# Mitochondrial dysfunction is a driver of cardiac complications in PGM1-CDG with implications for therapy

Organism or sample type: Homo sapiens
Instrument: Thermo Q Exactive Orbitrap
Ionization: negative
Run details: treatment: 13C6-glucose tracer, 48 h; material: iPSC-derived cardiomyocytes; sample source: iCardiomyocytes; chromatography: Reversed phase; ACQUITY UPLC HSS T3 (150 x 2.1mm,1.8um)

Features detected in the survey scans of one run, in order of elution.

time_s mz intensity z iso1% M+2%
1084 211.059 1.1e6 - - -
1085 132.924 3.3e6 - - -
1085 101.061 1.4e6 1 6 -
1085 129.020 6.0e5 - - -
1086 100.934 6.0e6 - - -
1090 170.082 5.9e6 - - -
1090 175.098 4.3e6 - - -
1090 156.103 4.0e6 - - -
1090 132.924 3.5e6 - - -
1090 274.166 1.5e6 - - -
1091 119.035 5.1e6 - - -
1091 128.108 6.2e5 - - -
1093 159.066 1.6e6 - - -
1097 141.017 1.5e7 - - -
1097 511.006 3.5e6 1 26 -
1097 132.924 3.3e6 - - -
1097 130.944 1.3e7 - - -
1097 119.035 5.1e6 - - -
1099 116.929 1.5e7 - - -
1100 303.192 4.8e5 - - -
1101 532.988 5.6e5 - - -
1103 505.989 2.7e6 - - -
1104 130.944 1.2e7 - - -
1104 119.035 4.5e6 - - -
1105 141.017 1.5e7 - - -
1105 193.026 1.1e6 - - -
1110 87.045 1.6e7 - - -
1111 119.035 5.3e6 - - -
1111 133.014 5.2e6 - - -
1112 137.025 7.3e5 - - -
1116 116.929 1.7e7 - - -
1116 116.921 3.5e6 - - -
1116 99.045 1.1e6 - - -
1117 130.944 1.3e7 - - -
1117 119.035 5.4e6 - - -
1117 147.030 2.1e6 - - -
1117 240.124 8.2e5 - - -
1120 87.045 1.6e7 - - -
1120 171.067 2.3e6 1 8 -
1127 159.103 4.3e6 - - -
1127 115.040 3.8e6 - - -
1127 141.092 3.7e6 - - -
1127 143.072 1.5e6 - - -
1127 230.140 7.8e5 - - -
1128 115.922 1.0e6 - - -
1128 116.930 4.8e5 - - -
1131 240.124 5.2e5 - - -
1132 116.929 1.7e7 - - -
1133 130.944 1.3e7 - - -
1136 130.944 1.3e7 - - -
1138 130.944 1.6e7 - - -
1138 186.114 4.2e6 1 10 -
1138 147.030 2.1e6 - - -
1142 210.150 3.2e6 - - -
1144 113.022 1.2e6 - - -
1144 185.082 9.3e5 - - -
1144 99.007 5.8e5 - - -
1144 282.207 4.7e5 - - -
1145 328.249 5.1e5 - - -
1145 355.260 9.8e5 - - -
1145 357.275 9.2e5 1 21 -
1145 401.338 6.6e5 1 28 -
1145 371.291 5.2e5 - - -
1146 284.223 9.8e5 - - -
1146 295.202 8.3e5 - - -
1146 116.927 4.8e5 - - -
1148 87.045 1.6e7 - - -
1149 116.921 4.5e6 - - -
1149 181.010 7.1e5 - - -
1151 132.924 4.9e6 - - -
1151 289.101 7.0e5 - - -
1152 119.035 5.1e6 - - -
1152 263.012 6.6e5 - - -
1155 147.030 1.3e6 - - -
1158 320.062 1.2e7 1 19 -
1158 322.068 1.1e7 1 27 -
1158 324.075 5.6e6 - - -
1158 326.082 1.9e6 - - -
1158 344.050 1.7e6 1 28 -
1158 304.058 1.7e6 1 28 -
1158 327.085 9.9e5 - - -
1158 306.065 8.0e5 - - -
1158 328.089 5.0e5 - - -
1158 325.079 2.8e6 - - -
1158 342.044 2.0e6 1 19 -
1158 302.051 2.0e6 1 18 -
1158 147.030 1.2e6 - - -
1158 346.057 9.0e5 - - -
1162 368.153 2.5e6 1 11 -
1162 345.275 5.6e5 1 25 -
1163 169.048 1.2e6 - - -
1164 223.020 5.9e6 1 7 -
1164 283.028 4.5e6 1 6 -
1164 203.023 1.9e6 - - -
1164 305.023 1.8e6 1 10 -
1164 202.027 1.7e6 - - -
1165 132.924 5.7e6 - - -
1165 127.001 4.4e6 - - -
1165 99.926 3.5e6 - - -
1166 352.158 1.5e6 - - -
